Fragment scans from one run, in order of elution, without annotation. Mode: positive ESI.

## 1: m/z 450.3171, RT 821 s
319.2990 / 2; 358.3066 / 26; 360.3219 / 100; 376.3183 / 3; 404.3113 / 11; 450.3176 / 78

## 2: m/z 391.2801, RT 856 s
65.0564 / 4; 93.9802 / 4; 99.9337 / 4; 113.8835 / 4; 120.8906 / 4; 126.0851 / 5; 133.9871 / 5; 144.0555 / 5; 149.0224 / 100; 167.0323 / 10; 176.8393 / 4; 215.0616 / 5; 230.0685 / 5; 295.3220 / 5

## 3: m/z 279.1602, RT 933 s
90.0673 / 21; 127.1232 / 24; 149.0229 / 100; 167.0323 / 21; 191.1053 / 42; 194.9852 / 21; 201.0893 / 39; 215.1050 / 24; 219.0990 / 58; 233.1154 / 61; 243.0998 / 36; 261.1101 / 54; 261.1469 / 34; 279.1609 / 46

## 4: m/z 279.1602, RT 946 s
149.0226 / 100; 167.0324 / 29; 173.0960 / 31; 191.0698 / 20; 191.1046 / 27; 201.0912 / 23; 205.0856 / 19; 205.1226 / 23; 215.1057 / 28; 219.1009 / 62; 233.0809 / 18; 233.1151 / 44; 261.1121 / 22; 279.1619 / 33

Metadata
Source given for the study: environmental samples
Instrument: Q Exactive
Study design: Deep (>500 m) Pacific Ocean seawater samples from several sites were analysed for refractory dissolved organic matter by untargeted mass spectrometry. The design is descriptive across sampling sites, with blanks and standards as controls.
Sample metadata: setting: Eastern Tropical North Pacific, deep water (>500 m); material: deep seawater dissolved organic matter
Dataset: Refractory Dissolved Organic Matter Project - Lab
